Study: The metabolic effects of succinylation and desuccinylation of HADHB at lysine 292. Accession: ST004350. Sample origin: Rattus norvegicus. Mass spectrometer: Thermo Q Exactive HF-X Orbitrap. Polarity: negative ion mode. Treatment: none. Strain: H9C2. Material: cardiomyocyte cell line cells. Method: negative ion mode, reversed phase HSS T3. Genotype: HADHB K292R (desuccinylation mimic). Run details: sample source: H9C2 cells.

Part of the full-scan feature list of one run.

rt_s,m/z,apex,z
205,354.0508,7.8e5,-
205,146.9650,7.2e5,-
205,338.0474,7.2e5,-
205,336.8869,4.1e5,-
206,296.0931,5.0e6,1
206,240.1241,2.4e6,-
206,394.0700,9.3e5,-
207,416.0522,4.1e5,-
208,479.1944,6.9e5,-
208,462.1900,1.8e6,1
208,202.1071,1.6e6,-
208,103.0025,4.0e5,-
209,99.0441,1.5e6,-
209,364.1865,6.9e5,-
209,508.1389,6.6e5,-
209,138.0552,6.6e5,-
209,383.0526,4.2e5,-
210,706.3899,8.3e5,-
210,301.0475,4.6e5,-
211,385.1293,1.9e6,1
211,229.0538,8.1e5,-
211,456.0899,4.5e5,-
211,291.1433,4.3e5,-
211,439.0760,1.4e6,1
211,179.0341,1.3e6,-
211,288.1273,7.7e5,-
211,863.4668,6.0e5,-
211,137.0707,5.8e5,-
211,431.0415,5.0e5,-
212,83.0241,4.5e6,-
212,106.0397,2.2e6,-
212,273.1245,1.5e6,-
212,329.0947,1.5e6,1
212,109.0396,1.3e6,-
212,471.0613,1.3e6,-
212,638.3179,1.3e6,2
212,508.1444,8.4e5,-
212,706.8961,7.9e5,-
212,97.0399,5.7e5,-
212,76.7771,5.2e5,-
212,605.3389,5.0e5,-
213,351.1010,4.9e6,1
213,199.0968,4.8e6,1
213,373.0827,3.3e6,-
213,127.0756,2.4e6,-
213,449.0773,1.9e6,1
213,602.7966,1.2e6,2
213,409.0594,8.6e5,-
213,153.0547,5.4e5,-
213,387.0776,4.7e5,-
213,493.0420,4.0e5,-
213,76.7795,4.0e5,-
214,455.0935,8.1e5,-
214,255.0523,6.0e5,-
214,576.9062,5.2e5,-
214,309.1046,2.1e6,1
214,414.0777,7.3e5,-
214,164.0347,6.2e5,-
215,307.1656,1.5e6,-
215,179.0697,8.6e5,-
215,878.4076,6.0e5,-
215,167.0356,4.6e5,-
215,95.0492,4.1e5,-
216,245.0480,2.0e6,-
216,195.0638,1.1e6,-
216,111.0803,9.2e5,-
216,441.0834,6.2e5,-
216,153.1022,5.5e5,-
216,202.0532,4.4e5,-
216,271.0585,4.0e5,-
217,83.0241,3.7e6,-
217,232.9746,3.2e6,-
217,145.0861,3.2e6,-
217,206.0819,1.0e6,-
217,504.2023,7.0e5,-
217,374.0864,6.4e5,-
217,170.8326,4.9e5,-
217,223.0295,4.8e5,-
217,181.9464,4.6e5,-
218,154.0913,3.8e6,1
218,198.0814,2.0e6,-
218,213.1125,7.0e5,-
218,255.0876,4.5e5,-
218,127.0005,4.1e5,-
218,231.1234,4.0e5,-
218,165.0544,2.1e6,-
218,113.0595,1.5e6,-
218,160.8917,5.2e5,-
218,270.1167,4.9e5,-
218,163.0754,4.6e5,-
218,267.0997,4.3e5,-
218,291.1455,4.1e5,-
219,236.0921,1.5e6,-
219,284.2679,1.3e6,-
219,183.0652,7.2e5,-
219,313.4571,4.1e5,-
220,199.1330,1.2e6,-
220,317.1167,9.5e5,-
220,412.0664,4.3e5,-
220,434.1599,1.5e6,1
